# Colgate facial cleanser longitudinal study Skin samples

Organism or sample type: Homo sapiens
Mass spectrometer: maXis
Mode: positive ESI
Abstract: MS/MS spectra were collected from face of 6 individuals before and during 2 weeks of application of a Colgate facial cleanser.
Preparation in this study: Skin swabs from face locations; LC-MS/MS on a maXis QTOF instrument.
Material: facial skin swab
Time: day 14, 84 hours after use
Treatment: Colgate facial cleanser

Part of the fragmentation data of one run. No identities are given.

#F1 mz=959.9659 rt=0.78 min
m/z | Relative intensity
---: | ---:
959.963 | 100
957.991 | 22
317.979 | 18
337.102 | 14
544.823 | 11
903.686 | 9
227.076 | 9
498.251 | 9
896.778 | 6
825.954 | 5
419.985 | 3

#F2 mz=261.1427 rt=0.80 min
m/z | Relative intensity
---: | ---:
243.136 | 100
132.098 | 69
242.145 | 52
197.130 | 41
244.111 | 34
174.020 | 25
87.100 | 25
257.097 | 23
244.141 | 22
236.952 | 20
200.022 | 17
197.890 | 16
143.110 | 15
233.032 | 13

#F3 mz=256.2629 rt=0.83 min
m/z | Relative intensity
---: | ---:
256.263 | 100
237.226 | 16
221.148 | 10
219.209 | 9
229.231 | 8
220.215 | 8
123.082 | 7
167.144 | 7
179.185 | 6
153.125 | 6
122.094 | 6
171.138 | 6
128.154 | 5
149.130 | 5

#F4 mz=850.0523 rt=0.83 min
m/z | Relative intensity
---: | ---:
807.995 | 100
850.043 | 43
808.989 | 15
451.952 | 12
543.968 | 9
676.002 | 9
655.996 | 8
675.975 | 8
455.306 | 7
481.012 | 6
193.993 | 6
249.913 | 6
359.940 | 6
809.977 | 5

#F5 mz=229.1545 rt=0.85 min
m/z | Relative intensity
---: | ---:
229.158 | 100
116.069 | 64
149.063 | 37
191.029 | 23
103.077 | 22
204.969 | 20
212.970 | 20
183.109 | 19
224.898 | 18
169.153 | 16
163.147 | 15
185.164 | 14
217.074 | 13
221.049 | 12

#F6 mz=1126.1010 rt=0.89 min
m/z | Relative intensity
---: | ---:
205.097 | 100
922.011 | 63
188.071 | 36
206.100 | 6
189.073 | 6
923.016 | 6
190.078 | 5
205.145 | 5
454.953 | 4

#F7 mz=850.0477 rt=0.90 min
m/z | Relative intensity
---: | ---:
808.000 | 100
850.049 | 62
809.009 | 24
675.980 | 20
429.944 | 8
155.990 | 6
297.946 | 5
343.923 | 5
232.926 | 5
391.930 | 5
543.958 | 5
317.936 | 4
341.928 | 4
411.941 | 4

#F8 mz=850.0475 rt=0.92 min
m/z | Relative intensity
---: | ---:
807.999 | 100
850.047 | 48
809.007 | 18
675.983 | 10
319.927 | 8
523.949 | 8
299.927 | 5
316.928 | 5
287.939 | 5
543.961 | 5
291.922 | 4
227.932 | 4
563.979 | 4

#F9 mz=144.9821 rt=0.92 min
m/z | Relative intensity
---: | ---:
121.965 | 100
144.980 | 73
133.031 | 25
84.959 | 18
121.062 | 16
123.962 | 10
118.066 | 10

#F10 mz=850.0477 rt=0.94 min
m/z | Relative intensity
---: | ---:
807.992 | 100
850.045 | 48
809.002 | 32
319.940 | 13
675.980 | 11
523.948 | 10
543.959 | 8
348.973 | 7
635.956 | 7
245.940 | 7
655.964 | 7
328.964 | 6
808.399 | 6
227.932 | 6

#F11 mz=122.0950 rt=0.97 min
m/z | Relative intensity
---: | ---:
105.070 | 100
122.098 | 72
109.035 | 12

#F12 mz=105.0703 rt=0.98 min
m/z | Relative intensity
---: | ---:
105.071 | 100

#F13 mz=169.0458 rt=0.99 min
m/z | Relative intensity
---: | ---:
169.046 | 100
105.960 | 30
98.076 | 7

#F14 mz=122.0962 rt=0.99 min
m/z | Relative intensity
---: | ---:
122.099 | 100
105.069 | 82

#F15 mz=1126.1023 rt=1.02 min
m/z | Relative intensity
---: | ---:
205.097 | 100
188.071 | 27
922.018 | 19
206.099 | 12
207.102 | 4
922.998 | 4
189.071 | 4

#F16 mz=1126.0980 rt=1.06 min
m/z | Relative intensity
---: | ---:
205.096 | 100
188.069 | 60
922.006 | 20
206.101 | 10
923.023 | 7
189.074 | 6
207.100 | 4

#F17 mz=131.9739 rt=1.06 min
m/z | Relative intensity
---: | ---:
107.085 | 100
113.966 | 93
131.975 | 39

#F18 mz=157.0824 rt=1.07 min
m/z | Relative intensity
---: | ---:
157.083 | 100
157.121 | 18

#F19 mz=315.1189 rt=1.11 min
m/z | Relative intensity
---: | ---:
149.058 | 100
200.160 | 23
249.099 | 21
105.029 | 21
223.044 | 13
303.037 | 12
149.084 | 10
300.147 | 8

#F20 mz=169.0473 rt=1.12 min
m/z | Relative intensity
---: | ---:
169.047 | 100
126.972 | 16
121.969 | 3

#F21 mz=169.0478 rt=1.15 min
m/z | Relative intensity
---: | ---:
169.045 | 100
142.067 | 14
107.038 | 13
139.058 | 4

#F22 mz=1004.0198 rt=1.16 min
m/z | Relative intensity
---: | ---:
944.006 | 100
945.005 | 72
718.588 | 26
356.038 | 21
265.154 | 16
705.079 | 14
605.028 | 13
700.914 | 12
922.010 | 12
449.009 | 11
945.966 | 11
735.778 | 10
679.005 | 9
747.406 | 9

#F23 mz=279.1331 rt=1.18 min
m/z | Relative intensity
---: | ---:
279.131 | 100
116.065 | 22
218.116 | 21
167.024 | 20
158.017 | 18
277.111 | 16
177.105 | 16
192.089 | 15
263.094 | 15
236.990 | 14
193.193 | 13
136.087 | 12
243.163 | 11
243.887 | 7

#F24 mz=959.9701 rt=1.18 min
m/z | Relative intensity
---: | ---:
959.972 | 100
713.969 | 49
957.891 | 24
545.937 | 23
957.971 | 22
337.106 | 21
683.950 | 21
940.950 | 19
431.930 | 19
522.036 | 19
357.897 | 17
454.890 | 17
717.919 | 17
706.400 | 17

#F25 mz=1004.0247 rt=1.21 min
m/z | Relative intensity
---: | ---:
943.984 | 100
944.997 | 27
922.039 | 11
311.186 | 10
523.940 | 10
157.074 | 10
677.987 | 9
944.216 | 9
549.164 | 7
965.000 | 7
483.006 | 7
355.140 | 6
577.782 | 6
649.005 | 6

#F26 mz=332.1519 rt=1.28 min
m/z | Relative intensity
---: | ---:
149.061 | 100
243.128 | 22
286.892 | 16
303.051 | 12
105.033 | 12
170.058 | 12
318.200 | 12
150.067 | 11
284.268 | 10
253.140 | 10

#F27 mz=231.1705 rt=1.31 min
m/z | Relative intensity
---: | ---:
231.167 | 100
86.098 | 23
132.103 | 21
215.098 | 20
212.018 | 18
183.106 | 16
86.056 | 10

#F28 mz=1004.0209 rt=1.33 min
m/z | Relative intensity
---: | ---:
943.990 | 100
945.013 | 27
767.330 | 11
402.243 | 10
83.023 | 9
312.999 | 9
791.026 | 9
795.136 | 8
872.050 | 7
922.024 | 7
772.695 | 7
469.256 | 7
893.070 | 6
934.212 | 6

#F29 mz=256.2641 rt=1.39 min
m/z | Relative intensity
---: | ---:
256.263 | 100
237.221 | 20
163.147 | 6
135.120 | 5
171.173 | 5
219.213 | 5
99.120 | 4
103.066 | 4
213.229 | 4
220.208 | 3
117.094 | 3
98.055 | 3
171.953 | 3
238.237 | 3

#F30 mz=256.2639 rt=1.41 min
m/z | Relative intensity
---: | ---:
256.262 | 100
239.149 | 15
237.230 | 12
123.118 | 12
97.104 | 10
121.105 | 9
154.131 | 8
213.180 | 6
139.110 | 6
182.163 | 5
197.186 | 5
224.204 | 5
129.130 | 5
167.147 | 5

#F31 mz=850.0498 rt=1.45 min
m/z | Relative intensity
---: | ---:
808.000 | 100
675.987 | 23
850.040 | 23
245.938 | 19
809.008 | 13
655.987 | 12
543.952 | 9
543.981 | 8
676.981 | 7
523.962 | 7
319.933 | 6
248.924 | 6
278.961 | 6
293.177 | 4

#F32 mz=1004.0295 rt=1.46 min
m/z | Relative intensity
---: | ---:
943.992 | 100
650.129 | 17
614.883 | 16
944.997 | 15
80.047 | 14
257.082 | 14
86.061 | 13
746.634 | 10
753.932 | 10
395.015 | 9
945.994 | 7
545.982 | 7
983.952 | 6
970.596 | 4

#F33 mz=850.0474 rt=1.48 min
m/z | Relative intensity
---: | ---:
808.004 | 100
850.045 | 58
809.009 | 28
675.977 | 23
319.930 | 9
247.928 | 8
164.034 | 7
583.992 | 7
267.981 | 6
456.954 | 6
320.897 | 6
429.954 | 6
580.973 | 5
563.955 | 5

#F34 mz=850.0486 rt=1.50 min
m/z | Relative intensity
---: | ---:
808.000 | 100
850.046 | 50
675.987 | 24
809.006 | 24
359.942 | 13
655.986 | 10
635.969 | 9
320.909 | 9
451.943 | 9
227.925 | 7
292.925 | 7
234.959 | 6
168.943 | 6
643.078 | 6

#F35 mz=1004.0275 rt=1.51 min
m/z | Relative intensity
---: | ---:
943.995 | 100
875.477 | 10
496.726 | 7
944.984 | 7
914.897 | 6
946.982 | 6
307.155 | 6
526.221 | 6
945.996 | 5
897.019 | 5
748.268 | 5

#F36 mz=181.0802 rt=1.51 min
m/z | Relative intensity
---: | ---:
159.969 | 100
141.961 | 38
95.972 | 20
134.009 | 19
165.057 | 18
100.933 | 16
140.962 | 15
95.051 | 13
97.966 | 10
177.972 | 7

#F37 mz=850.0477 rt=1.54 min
m/z | Relative intensity
---: | ---:
807.997 | 100
850.048 | 60
809.013 | 22
675.994 | 13
245.932 | 10
299.922 | 10
337.955 | 8
451.950 | 8
445.532 | 6
563.966 | 6
543.947 | 6
360.918 | 6
810.017 | 5
232.919 | 5

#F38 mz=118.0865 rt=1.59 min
m/z | Relative intensity
---: | ---:
118.086 | 100

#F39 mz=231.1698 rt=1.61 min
m/z | Relative intensity
---: | ---:
231.173 | 100
185.162 | 11
116.068 | 10
117.070 | 8
201.115 | 3

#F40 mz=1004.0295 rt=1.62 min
m/z | Relative intensity
---: | ---:
943.994 | 100
944.995 | 29
642.945 | 8
234.047 | 8
397.958 | 8
678.959 | 6
938.899 | 6
196.051 | 6
929.115 | 5
922.012 | 5
943.916 | 4
516.298 | 4

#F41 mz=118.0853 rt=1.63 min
m/z | Relative intensity
---: | ---:
118.089 | 100
99.042 | 13

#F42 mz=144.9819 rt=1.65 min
m/z | Relative intensity
---: | ---:
121.963 | 100
144.981 | 96
131.961 | 9

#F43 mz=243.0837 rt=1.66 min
m/z | Relative intensity
---: | ---:
243.085 | 100
137.134 | 26
201.179 | 24
225.168 | 23
227.199 | 19
140.062 | 13

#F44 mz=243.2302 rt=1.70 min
m/z | Relative intensity
---: | ---:
243.229 | 100
153.130 | 33
87.044 | 22
115.074 | 20
227.190 | 19
223.204 | 19
204.920 | 18
207.137 | 18
183.062 | 17
184.103 | 17
154.128 | 14
233.086 | 13
225.072 | 12
201.185 | 12

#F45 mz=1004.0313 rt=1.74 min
m/z | Relative intensity
---: | ---:
943.988 | 100
945.006 | 40
224.097 | 19
439.014 | 14
789.976 | 14
660.011 | 13
944.951 | 12
351.247 | 11
775.956 | 10
281.909 | 10
499.792 | 10
528.159 | 10
452.949 | 10
862.285 | 9

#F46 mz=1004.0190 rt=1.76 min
m/z | Relative intensity
---: | ---:
943.986 | 100
229.927 | 15
328.872 | 14
357.030 | 11
470.945 | 11
489.978 | 9
715.164 | 9
604.102 | 9
604.164 | 8
760.169 | 7
718.960 | 7
944.992 | 7
428.203 | 6
944.945 | 6

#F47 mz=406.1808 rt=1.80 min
m/z | Relative intensity
---: | ---:
183.111 | 100
239.111 | 42
211.105 | 41
130.052 | 32
241.026 | 28
268.193 | 26
308.054 | 26
395.161 | 25
83.062 | 24
143.083 | 24
258.086 | 21
222.082 | 21
270.138 | 20
383.216 | 19

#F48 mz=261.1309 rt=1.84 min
m/z | Relative intensity
---: | ---:
261.128 | 100
252.985 | 7
220.933 | 6
147.082 | 6
243.235 | 6
140.107 | 6
207.022 | 6
237.024 | 3
248.172 | 3
225.145 | 2

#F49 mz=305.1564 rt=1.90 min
m/z | Relative intensity
---: | ---:
305.160 | 100
137.064 | 13
254.091 | 12
233.980 | 10
158.134 | 10
257.143 | 10
281.011 | 10
303.153 | 10
139.041 | 9
265.765 | 4

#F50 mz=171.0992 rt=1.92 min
m/z | Relative intensity
---: | ---:
171.099 | 100
125.991 | 27

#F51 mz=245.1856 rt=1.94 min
m/z | Relative intensity
---: | ---:
245.182 | 100
93.071 | 23
171.043 | 22
227.055 | 19
211.142 | 15
227.166 | 15
229.217 | 13
86.095 | 12
145.057 | 4

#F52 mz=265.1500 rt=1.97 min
m/z | Relative intensity
---: | ---:
265.149 | 100
194.125 | 24
116.068 | 23
175.072 | 18
130.053 | 18
120.078 | 18
166.088 | 17
230.135 | 14
205.040 | 14
220.136 | 12
240.083 | 4

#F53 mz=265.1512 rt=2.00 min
m/z | Relative intensity
---: | ---:
265.150 | 100
249.108 | 40
166.086 | 32
247.245 | 12
237.150 | 12
220.137 | 12
104.052 | 11
253.141 | 11
120.083 | 11
207.095 | 10
263.132 | 8
223.920 | 5
241.913 | 5

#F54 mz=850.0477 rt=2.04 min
m/z | Relative intensity
---: | ---:
808.002 | 100
850.047 | 36
809.002 | 26
675.990 | 13
451.963 | 8
471.972 | 8
563.963 | 7
523.945 | 6
599.957 | 6
808.280 | 6
388.994 | 5
676.986 | 5
319.200 | 5
501.148 | 5

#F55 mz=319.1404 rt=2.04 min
m/z | Relative intensity
---: | ---:
319.138 | 100
249.127 | 18
194.061 | 15
172.097 | 13
263.134 | 12
231.093 | 11
159.086 | 10
299.144 | 10
201.127 | 9
209.076 | 9
262.137 | 9
277.216 | 9
298.012 | 8
303.257 | 8

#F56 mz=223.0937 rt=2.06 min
m/z | Relative intensity
---: | ---:
223.090 | 100
177.006 | 18
159.968 | 17
141.957 | 17
205.082 | 14
216.966 | 14
118.919 | 8
205.209 | 7

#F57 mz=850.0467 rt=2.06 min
m/z | Relative intensity
---: | ---:
807.999 | 100
850.051 | 30
809.015 | 19
675.975 | 10
543.958 | 6
471.962 | 6
319.933 | 6
583.946 | 5
245.928 | 5
407.090 | 5
143.083 | 4
173.995 | 4
321.944 | 4
810.008 | 4

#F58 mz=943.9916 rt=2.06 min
m/z | Relative intensity
---: | ---:
943.991 | 100
299.088 | 11
369.132 | 10
185.045 | 9
545.946 | 9
450.154 | 8
271.110 | 7
457.055 | 7
784.175 | 6
602.953 | 6
392.030 | 6
514.069 | 6
410.075 | 6
789.458 | 5

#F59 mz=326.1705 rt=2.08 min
m/z | Relative intensity
---: | ---:
280.167 | 100
285.285 | 41
319.027 | 32
303.152 | 30
98.977 | 28
104.066 | 26
93.066 | 26
235.097 | 26
151.114 | 25
176.133 | 25
166.974 | 25
316.173 | 23
317.201 | 23
97.023 | 23

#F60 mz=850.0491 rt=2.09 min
m/z | Relative intensity
---: | ---:
808.004 | 100
850.044 | 38
809.000 | 22
583.970 | 12
175.990 | 11
675.995 | 10
563.972 | 10
675.969 | 9
359.949 | 9
543.974 | 8
431.948 | 8
369.962 | 6
256.969 | 5
299.924 | 5
